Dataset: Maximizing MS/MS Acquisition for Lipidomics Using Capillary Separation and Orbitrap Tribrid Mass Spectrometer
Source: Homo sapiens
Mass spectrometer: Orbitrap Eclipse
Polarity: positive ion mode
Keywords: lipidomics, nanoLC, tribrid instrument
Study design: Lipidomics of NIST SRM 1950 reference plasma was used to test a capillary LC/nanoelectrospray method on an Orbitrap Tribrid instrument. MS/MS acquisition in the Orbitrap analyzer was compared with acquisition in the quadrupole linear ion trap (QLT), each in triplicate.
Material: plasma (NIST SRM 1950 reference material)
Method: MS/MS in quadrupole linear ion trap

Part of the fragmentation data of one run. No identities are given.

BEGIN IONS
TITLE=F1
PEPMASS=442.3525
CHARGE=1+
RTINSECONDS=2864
59.9730 463
66.9940 137
98.9720 999
100.0380 236
102.1140 891
109.0880 404
111.0630 186
117.0040 217
175.1300 159
180.9540 141
182.0790 140
253.9930 159
353.0601 306
356.7130 396
372.8820 192
401.0660 138
407.2071 202
424.2800 150
END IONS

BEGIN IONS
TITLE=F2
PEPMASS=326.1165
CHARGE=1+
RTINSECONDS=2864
56.9530 101
58.9780 242
88.1130 74
89.0551 29
95.0531 41
99.9151 30
102.0721 40
121.0950 73
141.8590 32
151.0301 44
183.0860 60
238.1650 30
241.9810 999
252.9690 24
254.2500 23
283.8580 61
284.2400 34
308.1741 26
END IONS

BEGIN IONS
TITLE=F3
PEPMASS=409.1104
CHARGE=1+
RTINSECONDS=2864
57.0070 87
67.0070 52
80.9760 111
83.0531 67
88.0720 52
101.0140 159
157.1680 49
167.1251 78
202.0470 52
229.0040 999
271.0440 528
299.2821 46
349.1501 89
352.6630 191
354.6830 90
363.4300 58
380.7090 53
391.1281 108
END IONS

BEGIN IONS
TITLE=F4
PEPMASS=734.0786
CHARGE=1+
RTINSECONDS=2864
74.0470 240
88.1120 257
102.0701 999
184.0831 210
184.9620 189
382.9460 120
397.8971 118
424.8020 185
456.8461 95
466.9830 209
508.9280 132
523.8940 250
543.8560 96
551.2320 116
579.6030 94
582.9730 115
619.8190 95
656.8970 159
END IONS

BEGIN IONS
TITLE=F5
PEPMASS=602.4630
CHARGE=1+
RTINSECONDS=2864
68.9171 119
81.0420 279
88.0450 129
95.1020 275
102.0810 999
109.1091 179
252.1751 191
264.1410 173
384.8281 90
413.0220 81
427.5140 106
427.9680 129
454.9881 147
469.7470 119
496.6941 95
511.8240 143
567.5021 102
584.7020 95
END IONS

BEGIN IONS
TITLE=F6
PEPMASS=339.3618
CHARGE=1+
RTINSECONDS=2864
54.9560 400
56.9600 855
69.0181 808
71.0401 518
81.0160 445
83.0791 869
84.0721 320
85.0051 433
94.9830 438
97.0900 999
109.1430 294
111.1040 423
121.1130 289
123.1200 281
125.0240 320
135.1231 425
304.2440 865
322.2801 283
END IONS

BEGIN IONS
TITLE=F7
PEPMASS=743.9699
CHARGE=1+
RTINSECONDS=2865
384.8850 195
399.8600 116
412.7040 223
413.0341 136
426.8630 185
427.4940 167
427.8751 146
428.9770 103
454.7961 378
468.9380 112
469.8900 311
496.8990 638
511.7761 678
525.9011 212
538.9370 936
578.7371 118
620.7841 999
701.8441 101
END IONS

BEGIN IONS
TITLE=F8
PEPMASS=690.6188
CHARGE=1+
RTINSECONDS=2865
71.0430 164
81.0440 74
83.0831 76
85.0250 83
95.0770 114
96.9990 59
121.0980 63
123.0690 51
147.0451 141
149.0550 75
161.0010 74
184.0510 190
266.1841 55
369.3640 999
549.5081 50
549.8260 57
580.7180 59
592.6540 54
END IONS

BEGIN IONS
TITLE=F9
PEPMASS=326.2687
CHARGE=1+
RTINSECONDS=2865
56.9780 48
58.9670 226
68.9820 20
71.0640 58
85.0850 28
88.0930 66
89.0381 21
107.1080 22
109.8800 30
117.1110 23
121.1221 35
141.9940 34
164.8341 27
183.0511 64
209.9241 39
242.0101 999
266.2371 18
284.1220 56
END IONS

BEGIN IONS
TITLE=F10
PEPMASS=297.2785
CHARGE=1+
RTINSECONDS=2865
54.9030 420
57.0170 137
69.0571 111
71.0270 78
72.9950 312
74.0371 57
78.9881 87
83.0751 100
90.9860 215
92.9450 104
121.1260 110
225.0080 347
226.0410 157
226.9790 999
228.9790 169
278.9290 64
281.0750 94
283.1671 191
END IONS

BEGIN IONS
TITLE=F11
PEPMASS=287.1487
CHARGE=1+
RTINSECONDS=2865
56.9790 172
71.0190 98
96.8830 101
99.0031 999
111.0990 234
117.0620 101
123.1531 169
125.0030 209
133.0371 270
135.1430 149
143.0391 108
147.0271 141
161.0771 127
162.9810 123
189.1831 110
229.2771 131
231.1530 112
269.1970 157
END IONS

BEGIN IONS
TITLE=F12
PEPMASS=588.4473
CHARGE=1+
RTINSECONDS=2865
88.1190 999
170.1300 48
184.1621 97
282.9920 47
313.2550 64
398.8971 78
406.9471 120
407.2480 79
439.2380 80
441.0470 68
443.9000 87
448.8220 79
460.2151 65
526.2490 47
528.7521 45
553.5071 97
570.4030 80
571.0361 62
END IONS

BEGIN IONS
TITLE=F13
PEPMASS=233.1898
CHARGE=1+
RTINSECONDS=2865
54.9951 250
57.0051 999
58.9311 216
69.0260 173
81.0120 193
95.0100 147
106.9841 327
121.1080 306
135.1280 235
145.1190 195
148.8521 131
162.9660 384
177.0960 382
177.9360 278
187.0081 315
191.0670 256
215.0860 303
218.9290 198
END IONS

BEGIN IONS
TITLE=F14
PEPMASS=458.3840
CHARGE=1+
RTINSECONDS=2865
74.0410 89
88.0250 999
121.0450 80
127.0710 551
133.0790 124
139.0640 126
153.1230 93
165.9340 85
198.9160 225
203.1431 472
271.1700 81
290.9410 119
308.2860 488
309.9590 110
317.2161 84
358.6951 190
440.3950 87
441.4230 166
END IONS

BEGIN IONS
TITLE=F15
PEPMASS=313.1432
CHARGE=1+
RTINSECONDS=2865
54.9491 835
55.9190 231
56.9781 444
71.0591 379
81.0040 499
91.0680 968
92.0461 595
121.1600 541
139.1171 954
148.9991 863
149.8980 319
150.9680 232
185.1540 311
187.0531 263
203.0161 999
225.0190 434
226.0571 799
227.0630 331
END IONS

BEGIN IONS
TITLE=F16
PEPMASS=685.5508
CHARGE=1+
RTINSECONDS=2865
85.0901 46
109.1050 46
149.0691 60
221.0350 101
225.0580 60
227.1661 33
239.2931 49
284.6880 32
285.0231 40
299.0521 36
340.9550 60
355.0511 68
356.0660 119
359.0171 192
360.2050 115
429.2131 86
430.0600 104
570.5870 999
END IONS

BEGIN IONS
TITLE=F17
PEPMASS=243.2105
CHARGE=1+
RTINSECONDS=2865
54.9250 999
56.8990 387
69.0460 252
85.0170 185
93.0110 250
102.0801 622
107.0360 328
113.0580 883
132.9511 251
135.0741 245
147.0230 323
149.0140 459
159.0341 340
161.1210 188
173.0320 267
187.0830 470
214.9271 248
225.0541 243
END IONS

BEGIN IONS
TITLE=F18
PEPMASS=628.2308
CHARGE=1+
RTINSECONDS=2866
75.0030 369
102.0430 518
222.9910 999
225.0280 859
227.2100 572
227.8010 309
239.1251 711
239.9180 468
241.1071 775
297.0881 697
298.1211 545
299.0910 784
301.0250 579
353.6581 377
355.1270 990
358.9741 403
371.1940 980
373.1721 351
END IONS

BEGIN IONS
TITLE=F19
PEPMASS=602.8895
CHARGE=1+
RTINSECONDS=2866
356.7300 244
385.0970 147
399.9970 238
412.6510 999
413.1201 361
426.9800 107
428.2521 256
441.7600 329
454.7210 859
468.8580 113
469.7791 697
483.9831 110
496.8630 652
511.8060 391
512.1850 234
525.9001 155
538.9920 567
560.9360 139
END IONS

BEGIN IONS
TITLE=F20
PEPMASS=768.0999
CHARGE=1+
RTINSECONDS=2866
87.0460 167
93.0361 183
184.0320 999
202.1530 287
399.6711 219
428.9290 221
448.9400 253
468.7210 192
469.0441 210
483.2820 230
509.9920 187
510.7921 214
553.0251 881
569.8760 222
584.8970 556
585.5151 351
588.7690 171
627.5240 698
END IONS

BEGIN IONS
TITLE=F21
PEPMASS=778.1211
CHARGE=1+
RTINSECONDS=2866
102.1240 319
385.7080 162
386.8050 557
428.7130 631
443.7410 245
470.8541 549
485.8191 364
512.9460 999
516.8361 524
528.8071 191
544.0520 191
544.8210 730
554.8980 211
566.7711 167
580.9700 415
593.9360 314
608.0560 443
717.9791 589
END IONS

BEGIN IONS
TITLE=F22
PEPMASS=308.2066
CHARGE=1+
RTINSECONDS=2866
56.9260 341
58.9491 558
81.0700 103
97.0290 102
98.9490 259
101.0450 999
108.9951 149
113.0560 106
114.9781 189
120.9680 245
122.0700 128
167.1710 89
173.9900 99
220.2190 93
248.0150 129
251.9751 94
290.0780 101
291.1501 89
END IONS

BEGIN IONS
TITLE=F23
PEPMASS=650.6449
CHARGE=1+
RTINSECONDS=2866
80.9570 124
95.0200 100
264.2761 999
282.3070 161
383.0430 155
397.8500 108
424.8150 292
439.7201 148
466.6521 368
467.0320 237
481.6580 132
482.0521 121
508.9450 775
523.8840 480
550.9490 857
551.5520 94
583.0760 140
632.7660 228
END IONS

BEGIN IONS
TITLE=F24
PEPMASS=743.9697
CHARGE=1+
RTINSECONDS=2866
184.0820 199
383.6851 86
412.0171 189
440.6681 89
452.8150 94
453.8941 295
468.8000 210
483.9831 117
495.8000 432
510.8070 416
524.7750 106
525.2501 109
537.9291 801
538.3940 86
577.8590 121
619.8690 999
700.6420 93
701.0930 210
END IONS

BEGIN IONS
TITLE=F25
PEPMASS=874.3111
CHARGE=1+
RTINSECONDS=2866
82.9790 36
109.1220 27
135.1081 32
184.0760 27
313.9450 76
314.3030 999
382.9250 54
464.5050 30
575.5070 391
576.1480 39
577.0060 46
577.5911 348
601.4360 344
601.8480 30
623.6960 60
780.2161 64
789.7620 27
822.9970 28
END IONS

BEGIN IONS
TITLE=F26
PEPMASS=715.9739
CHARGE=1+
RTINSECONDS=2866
356.9450 186
384.7621 755
399.4290 199
399.9250 141
400.6940 219
426.8490 999
441.8411 306
468.8460 712
483.8730 445
510.9540 851
514.7720 307
521.8221 170
542.8220 591
563.7491 150
565.0370 201
578.8751 625
592.1180 173
605.9130 349
END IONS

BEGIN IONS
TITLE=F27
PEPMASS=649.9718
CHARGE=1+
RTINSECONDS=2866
80.9720 211
356.7231 155
372.7700 144
381.9341 153
396.8730 422
397.6830 148
398.0001 187
421.1350 170
423.7430 354
438.4700 280
466.0010 501
480.8600 227
482.9680 141
507.9250 476
522.6971 141
523.0540 142
549.9200 999
582.1740 182
END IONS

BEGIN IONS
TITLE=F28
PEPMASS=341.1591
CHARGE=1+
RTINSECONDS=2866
56.9711 148
57.9110 34
67.0290 50
69.1030 33
71.1041 88
72.9481 642
81.0431 78
83.0540 38
91.0571 668
99.0051 999
109.1001 56
135.1071 25
153.1610 27
269.1341 57
281.0150 29
285.3481 34
323.2380 28
325.0561 307
END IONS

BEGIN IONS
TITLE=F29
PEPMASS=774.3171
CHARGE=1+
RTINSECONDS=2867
315.2810 375
316.3430 399
356.7420 269
384.7880 402
400.7050 261
426.7770 594
441.7770 191
468.8870 542
510.9150 999
514.8170 503
526.9110 260
542.8671 830
552.9641 216
564.8691 187
579.0060 404
592.0331 184
606.0180 284
715.9830 625
END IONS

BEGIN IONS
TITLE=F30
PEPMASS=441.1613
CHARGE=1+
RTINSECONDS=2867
71.1030 28
95.0140 23
98.9970 999
102.1290 74
111.0831 18
127.1291 19
152.9471 21
159.0130 66
199.1111 19
203.1481 29
295.1290 19
352.1030 305
354.7040 34
355.7771 23
357.1760 20
358.7031 19
371.1300 48
385.0750 22
END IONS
